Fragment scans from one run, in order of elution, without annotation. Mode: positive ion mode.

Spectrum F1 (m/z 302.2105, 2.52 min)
[72.0869, 0.30] [84.0858, 0.20] [86.1015, 1.00] [100.0802, 0.70]
[110.0751, 0.19] [129.1063, 0.27] [132.1068, 0.24] [145.1010, 0.38]
[185.1685, 0.18] [245.1305, 0.19]

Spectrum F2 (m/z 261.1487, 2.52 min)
[84.0495, 0.56] [84.0856, 0.26] [86.1012, 0.73] [120.0851, 0.35]
[130.0682, 0.36] [132.0850, 0.68] [142.0675, 0.31] [144.0856, 0.68]
[159.0955, 1.00] [170.0644, 0.99]

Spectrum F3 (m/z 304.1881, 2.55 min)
[74.0656, 0.17] [86.1020, 0.71] [100.0808, 1.00] [110.0755, 0.23]
[120.0855, 0.24] [132.1058, 0.35] [145.1017, 0.58] [146.0855, 0.36]
[217.1367, 0.23] [245.1319, 0.34]

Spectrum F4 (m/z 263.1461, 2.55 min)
[84.0488, 0.32] [84.0857, 0.31] [86.1019, 0.95] [110.0757, 0.28]
[120.0852, 0.47] [132.0847, 0.58] [137.0631, 0.29] [144.0849, 0.70]
[159.0964, 1.00] [170.0641, 0.87]

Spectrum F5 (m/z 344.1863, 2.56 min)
[70.0707, 0.37] [86.1015, 0.73] [110.0744, 0.29] [116.0750, 0.66]
[129.1062, 0.38] [136.0799, 1.00] [155.0860, 0.28] [196.0636, 0.31]
[201.1278, 0.26] [231.1014, 0.97]

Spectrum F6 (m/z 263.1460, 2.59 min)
[70.0714, 0.23] [84.0857, 0.30] [86.1015, 0.94] [110.0754, 0.34]
[120.0853, 0.64] [129.1062, 0.22] [142.0681, 0.26] [144.0845, 0.36]
[159.0957, 0.34] [170.0632, 1.00]

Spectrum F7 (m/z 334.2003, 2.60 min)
[74.0658, 0.17] [86.1014, 0.56] [102.0595, 0.18] [112.0804, 0.17]
[130.0903, 1.00] [132.1058, 0.19] [136.0793, 0.17] [157.1005, 0.15]
[175.1112, 0.31] [233.1527, 0.15]

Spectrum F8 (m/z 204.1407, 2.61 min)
[84.0860, 0.28] [86.1017, 0.10] [91.0590, 0.06] [93.0750, 0.06]
[103.0587, 0.38] [105.0495, 0.09] [118.0688, 0.06] [120.0850, 1.00]
[121.0877, 0.06] [130.0900, 0.18]

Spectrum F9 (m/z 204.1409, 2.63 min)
[77.0444, 0.04] [84.0859, 0.32] [86.1011, 0.10] [93.0747, 0.05]
[103.0590, 0.43] [104.0620, 0.05] [105.0488, 0.10] [120.0851, 1.00]
[121.0880, 0.08] [130.0898, 0.17]

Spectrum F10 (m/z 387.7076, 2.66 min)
[70.0706, 0.27] [86.1017, 0.41] [102.0594, 0.27] [129.1070, 0.30]
[130.0907, 0.29] [132.1064, 0.29] [147.1164, 0.39] [159.0800, 0.37]
[244.1685, 1.00] [331.2002, 0.28]

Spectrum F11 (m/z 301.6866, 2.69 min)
[70.0711, 0.19] [84.0871, 0.19] [86.1017, 1.00] [110.0754, 0.22]
[129.1060, 0.21] [130.0906, 0.20] [136.0646, 0.17] [147.1164, 0.15]
[175.1219, 0.20] [229.1586, 0.22]

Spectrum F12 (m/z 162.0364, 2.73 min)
[79.0583, 0.03] [89.0438, 0.32] [106.0695, 0.06] [107.0537, 0.12]
[116.0539, 1.00] [117.0580, 0.11] [133.0563, 0.08] [134.0641, 0.28]
[144.0487, 0.69] [145.0530, 0.05]

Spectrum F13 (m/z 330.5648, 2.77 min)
[162.0589, 1.00] [163.0619, 0.10] [202.0215, 0.09] [208.0641, 0.11]
[220.0320, 0.12] [238.0420, 0.13] [246.0112, 0.09] [256.0517, 0.12]
[264.0210, 0.22] [282.0315, 0.37]

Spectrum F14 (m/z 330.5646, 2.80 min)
[162.0592, 1.00] [163.0625, 0.09] [202.0215, 0.09] [208.0643, 0.07]
[220.0318, 0.09] [238.0424, 0.13] [246.0105, 0.08] [256.0526, 0.10]
[264.0209, 0.20] [282.0319, 0.34]

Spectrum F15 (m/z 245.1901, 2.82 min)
[86.1018, 0.99] [134.0648, 0.08] [144.0492, 0.13] [162.0590, 1.00]
[192.0372, 0.11] [202.0216, 0.14] [210.0471, 0.14] [220.0314, 0.16]
[228.0578, 0.08] [238.0420, 0.22]

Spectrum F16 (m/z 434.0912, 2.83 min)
[162.0592, 0.74] [163.0622, 0.08] [190.0541, 0.11] [208.0640, 0.19]
[230.0456, 1.00] [231.0491, 0.06] [246.0107, 0.08] [264.0212, 0.19]
[282.0316, 0.40] [300.0416, 0.05]

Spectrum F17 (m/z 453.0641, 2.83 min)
[86.1018, 0.56] [120.0845, 0.06] [132.1062, 0.07] [136.0797, 0.07]
[162.0592, 0.13] [245.1893, 1.00] [246.0123, 0.07] [246.1922, 0.17]
[264.0208, 0.13] [282.0317, 0.25]

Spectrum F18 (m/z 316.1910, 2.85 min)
[70.0708, 0.14] [84.0857, 0.13] [86.1016, 1.00] [110.0756, 0.11]
[116.0748, 0.38] [129.1060, 0.21] [130.0917, 0.09] [162.0585, 0.13]
[173.1324, 0.79] [203.1425, 0.12]

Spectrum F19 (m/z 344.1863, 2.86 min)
[70.0714, 0.21] [86.1017, 1.00] [110.0747, 0.13] [116.0752, 0.21]
[129.1061, 0.16] [141.1055, 0.13] [155.1221, 0.28] [162.0598, 0.15]
[199.1848, 0.29] [200.1432, 0.29]

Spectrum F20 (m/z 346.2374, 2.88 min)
[72.0864, 0.22] [86.1019, 1.00] [120.0850, 0.19] [129.1071, 0.13]
[130.0907, 0.12] [150.0626, 0.12] [155.1221, 0.14] [162.0585, 0.14]
[171.1528, 0.28] [199.1842, 0.29]

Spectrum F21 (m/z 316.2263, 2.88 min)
[72.0870, 0.20] [86.1015, 1.00] [116.0755, 0.20] [129.1072, 0.14]
[171.1526, 0.17] [173.1319, 0.51] [199.1846, 0.17] [259.1240, 0.14]
[277.1336, 0.34] [302.1282, 0.12]

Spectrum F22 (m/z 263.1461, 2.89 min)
[72.0868, 0.08] [91.0596, 0.12] [103.0584, 0.09] [104.0573, 0.10]
[116.0748, 0.19] [120.0849, 1.00] [145.0314, 0.11] [170.0641, 0.08]
[175.0897, 0.08] [177.0584, 0.15]

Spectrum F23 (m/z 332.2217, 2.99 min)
[72.0867, 0.09] [74.0655, 0.08] [86.1021, 0.11] [101.0759, 0.15]
[120.0850, 0.09] [128.1116, 0.20] [129.1073, 0.09] [132.0486, 0.11]
[173.1323, 1.00] [187.1474, 0.17]

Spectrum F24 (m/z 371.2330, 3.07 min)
[72.0869, 0.42] [84.0862, 0.26] [86.1015, 0.46] [110.0759, 0.39]
[116.0753, 1.00] [120.0845, 0.32] [129.1067, 0.93] [136.0807, 0.35]
[146.0647, 0.34] [157.1019, 0.77]

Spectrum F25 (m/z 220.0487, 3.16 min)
[107.0538, 0.10] [110.0763, 0.07] [128.0539, 0.45] [132.0486, 0.11]
[146.0642, 1.00] [147.0665, 0.09] [162.0580, 0.37] [184.0119, 0.15]
[186.0267, 0.09] [202.0212, 0.41]

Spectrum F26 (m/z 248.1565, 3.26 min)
[84.0862, 0.15] [91.0589, 0.10] [107.0536, 0.13] [112.1164, 0.20]
[113.0748, 0.11] [120.0607, 0.10] [155.1219, 0.56] [210.0707, 0.13]
[225.0942, 1.00] [226.0967, 0.16]

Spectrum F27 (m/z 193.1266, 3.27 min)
[91.0593, 0.12] [105.0739, 0.15] [118.0696, 0.06] [128.0536, 0.52]
[129.0552, 0.08] [131.0887, 0.04] [132.0489, 0.16] [133.1048, 0.20]
[146.0640, 1.00] [147.0666, 0.15]

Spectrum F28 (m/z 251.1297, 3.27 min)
[84.0855, 0.32] [91.0598, 0.29] [107.0532, 0.33] [110.0756, 0.28]
[112.1166, 0.40] [120.0857, 0.24] [155.1212, 0.73] [156.1247, 0.34]
[225.0937, 1.00] [226.0975, 0.90]

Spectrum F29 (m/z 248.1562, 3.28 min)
[84.0858, 0.13] [107.0541, 0.10] [112.1162, 0.19] [113.0756, 0.12]
[120.0615, 0.11] [131.0529, 0.11] [155.1218, 0.48] [210.0712, 0.15]
[225.0943, 1.00] [226.0975, 0.14]

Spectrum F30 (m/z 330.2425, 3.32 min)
[72.0867, 0.38] [84.0864, 0.08] [86.1018, 0.58] [110.0766, 0.07]
[120.0846, 0.07] [128.1105, 0.19] [171.1532, 0.47] [173.1317, 1.00]
[185.1689, 0.09] [231.1742, 0.09]

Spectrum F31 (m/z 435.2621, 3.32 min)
[86.1018, 1.00] [110.0755, 0.44] [120.0848, 0.73] [129.1072, 0.48]
[159.0937, 0.38] [185.1689, 0.78] [199.1115, 0.57] [204.1374, 0.36]
[227.1057, 0.66] [285.1049, 0.69]

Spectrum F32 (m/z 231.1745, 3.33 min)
[70.0717, 0.04] [72.0868, 1.00] [73.0903, 0.04] [84.0871, 0.02]
[86.1017, 0.30] [87.1040, 0.02] [110.0759, 0.02] [132.1057, 0.10]
[146.0663, 0.02] [213.0938, 0.02]

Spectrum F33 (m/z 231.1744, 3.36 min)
[72.0867, 1.00] [73.0906, 0.03] [86.1014, 0.30] [132.1065, 0.11]
[205.1024, 0.02]

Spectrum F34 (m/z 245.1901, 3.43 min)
[72.0857, 0.13] [86.1016, 0.12] [91.0595, 0.25] [119.0899, 1.00]
[120.0912, 0.13] [133.1048, 0.28] [137.1002, 0.53] [146.1210, 0.11]
[161.0990, 0.21] [179.1086, 0.13]

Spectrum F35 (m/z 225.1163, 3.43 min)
[91.0585, 0.16] [117.0578, 0.11] [119.0901, 0.24] [133.1059, 0.11]
[135.0680, 0.16] [137.1003, 0.12] [145.0522, 0.15] [162.0585, 0.38]
[163.0619, 1.00] [164.0652, 0.10]

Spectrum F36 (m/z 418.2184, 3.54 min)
[86.1012, 0.50] [120.0853, 0.27] [130.0689, 0.34] [132.0845, 0.41]
[132.1057, 0.21] [143.1213, 0.25] [159.0954, 1.00] [170.0640, 0.54]
[185.1677, 0.16] [187.1476, 0.23]

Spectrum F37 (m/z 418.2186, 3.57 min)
[86.1014, 1.00] [120.0853, 0.74] [129.1063, 0.40] [132.1059, 0.25]
[143.1220, 0.73] [159.0951, 0.46] [170.0636, 0.27] [187.1498, 0.27]
[201.1271, 0.28] [263.1422, 0.25]

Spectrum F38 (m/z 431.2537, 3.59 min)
[86.1015, 1.00] [110.0766, 0.33] [120.0858, 0.59] [136.0802, 0.85]
[143.1220, 0.72] [159.0955, 0.31] [159.1171, 0.30] [173.1324, 0.76]
[201.1281, 0.33] [243.1369, 0.31]

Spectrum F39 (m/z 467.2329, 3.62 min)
[86.1017, 0.84] [120.0854, 1.00] [136.0801, 0.47] [143.1213, 0.38]
[147.0485, 0.30] [159.0957, 0.78] [173.1318, 0.43] [187.0911, 0.30]
[206.1216, 0.40] [258.1621, 0.38]

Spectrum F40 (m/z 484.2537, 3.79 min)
[86.1013, 0.30] [110.0752, 0.11] [120.0853, 0.22] [126.0599, 0.13]
[138.0587, 0.22] [159.0956, 0.29] [166.0535, 1.00] [187.0890, 0.12]
[272.1786, 0.20] [295.1675, 0.15]

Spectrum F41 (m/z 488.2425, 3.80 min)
[86.1024, 0.25] [120.0841, 0.14] [122.0649, 0.16] [138.0593, 0.24]
[166.0539, 1.00] [167.0567, 0.12] [199.1842, 0.12] [243.1383, 0.13]
[295.1677, 0.13] [488.2421, 0.27]

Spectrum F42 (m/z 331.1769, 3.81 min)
[86.1024, 0.03] [110.0756, 0.04] [120.0844, 0.02] [146.0646, 0.03]
[259.1543, 1.00] [260.1588, 0.12] [262.0434, 0.02] [331.1757, 0.95]

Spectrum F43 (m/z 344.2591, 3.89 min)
[72.0856, 0.12] [86.1023, 0.33] [110.0742, 0.13] [120.0858, 0.13]
[146.1209, 0.33] [171.1525, 0.24] [173.1319, 0.26] [273.1344, 1.00]
[274.1389, 0.16] [287.1515, 0.11]

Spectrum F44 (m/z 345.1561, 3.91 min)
[86.1018, 0.20] [120.0850, 0.08] [146.1208, 0.12] [171.1500, 0.08]
[173.1323, 0.11] [273.1334, 0.86] [274.1339, 0.09] [287.1499, 0.09]
[327.1039, 0.08] [345.1544, 1.00]

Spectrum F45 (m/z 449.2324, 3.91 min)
[86.1013, 0.39] [120.0855, 0.42] [130.0688, 0.22] [159.0959, 0.69]
[170.0636, 0.25] [187.0911, 0.29] [272.1782, 0.43] [377.2155, 0.91]
[378.2216, 0.23] [449.2362, 1.00]

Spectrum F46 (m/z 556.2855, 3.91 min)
[86.1009, 0.58] [120.0848, 1.00] [136.0798, 0.58] [159.0959, 0.42]
[201.1271, 0.39] [229.1582, 0.43] [264.1271, 0.35] [289.1428, 0.34]
[311.1797, 0.50] [553.3232, 0.49]

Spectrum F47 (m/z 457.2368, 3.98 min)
[86.1015, 0.37] [120.0848, 0.26] [126.0953, 0.24] [144.1058, 0.26]
[180.1060, 0.23] [183.1527, 0.23] [199.1841, 0.35] [206.1210, 1.00]
[229.1589, 0.81] [309.1846, 0.49]

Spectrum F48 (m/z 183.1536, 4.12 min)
[72.0866, 1.00] [97.9746, 0.05] [112.9954, 0.13] [113.9669, 0.05]
[115.0103, 0.13] [133.0200, 0.11] [149.0173, 0.04] [151.0330, 0.16]
[174.9883, 0.06] [176.9871, 0.09]

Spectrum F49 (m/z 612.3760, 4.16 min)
[86.1019, 0.29] [157.1379, 1.00] [185.1320, 0.60] [227.1052, 0.31]
[242.1527, 0.64] [270.1837, 0.33] [318.1807, 0.28] [466.2368, 0.61]
[467.2415, 0.49] [536.2656, 0.34]

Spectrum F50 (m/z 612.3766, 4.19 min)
[343.1676, 0.14] [344.1750, 0.13] [359.1624, 0.22] [462.2694, 0.22]
[466.2352, 1.00] [467.2417, 0.67] [468.2485, 0.43] [469.2522, 0.10]
[591.3177, 0.29] [592.3204, 0.16]

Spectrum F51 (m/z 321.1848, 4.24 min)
[108.0860, 0.51] [126.0959, 0.27] [136.0800, 0.72] [148.0798, 0.26]
[150.0958, 1.00] [166.0903, 0.15] [168.1058, 0.63] [178.0902, 0.49]
[194.0851, 0.19] [196.1002, 0.24]

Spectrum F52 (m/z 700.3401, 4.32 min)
[301.1582, 0.11] [450.1714, 0.65] [451.1781, 0.71] [452.1794, 0.17]
[573.2408, 0.13] [575.2558, 0.34] [576.2606, 0.29] [577.2664, 0.13]
[698.3234, 0.37] [700.3383, 1.00]

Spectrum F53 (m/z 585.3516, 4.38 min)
[157.1009, 0.73] [169.1374, 0.25] [175.1216, 0.22] [185.0961, 0.59]
[312.1579, 0.35] [343.1665, 1.00] [399.1892, 0.41] [498.2574, 0.15]
[559.3571, 0.33] [560.3630, 0.15]

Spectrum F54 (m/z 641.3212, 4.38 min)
[345.1460, 0.83] [346.1533, 0.57] [347.1607, 0.43] [412.2278, 0.09]
[470.2304, 0.09] [471.2390, 0.18] [472.2444, 1.00] [473.2484, 0.36]
[542.2553, 0.11] [641.3188, 0.25]

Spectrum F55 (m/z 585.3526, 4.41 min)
[157.1012, 0.13] [185.0959, 0.10] [229.1573, 0.11] [312.1578, 0.06]
[343.1674, 1.00] [344.1731, 0.06] [399.1906, 0.06] [466.2341, 0.08]
[467.2395, 0.05] [559.3574, 0.06]

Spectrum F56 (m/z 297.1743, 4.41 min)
[110.0640, 0.27] [126.0955, 0.27] [136.0796, 0.20] [164.0744, 0.26]
[211.1258, 0.43] [212.1311, 0.25] [225.1414, 0.39] [271.1446, 0.28]
[283.1457, 0.38] [285.1619, 1.00]

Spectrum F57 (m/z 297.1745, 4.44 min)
[110.0662, 0.29] [124.0803, 0.32] [125.0864, 0.28] [126.0986, 0.27]
[136.0808, 0.35] [164.0740, 0.37] [211.1260, 0.49] [212.1360, 0.38]
[270.1359, 0.39] [285.1627, 1.00]

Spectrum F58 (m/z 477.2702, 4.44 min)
[110.0748, 0.07] [120.0846, 0.04] [156.0811, 0.06] [333.1731, 0.04]
[351.1889, 0.06] [369.1989, 0.03] [405.2469, 0.71] [406.2499, 0.16]
[475.2572, 0.04] [477.2684, 1.00]

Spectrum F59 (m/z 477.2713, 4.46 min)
[120.0841, 0.11] [156.0809, 0.12] [351.1855, 0.17] [369.1965, 0.18]
[405.2472, 0.83] [406.2510, 0.19] [433.1559, 0.12] [462.2645, 0.11]
[475.2750, 0.13] [477.2672, 1.00]

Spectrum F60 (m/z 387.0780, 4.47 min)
[95.0904, 1.00] [110.0760, 0.56] [119.0896, 0.82] [121.1046, 0.57]
[131.0900, 0.57] [133.1064, 0.59] [137.0631, 0.58] [137.0993, 0.90]
[147.1194, 0.76] [228.0492, 0.83]

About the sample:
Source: Mus musculus
Acquired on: impact
Sample: treatment: Trypanosoma cruzi infection (CL+Luc); method: LC-MS C18 positive ESI, maXis Impact; latitude and longitude as deposited: 32.84 N, 117.26 W; material: feces; infection phase: post; extract: 50% methanol; health: Chagas disease (infected); time: day 17 post-infection
Accession: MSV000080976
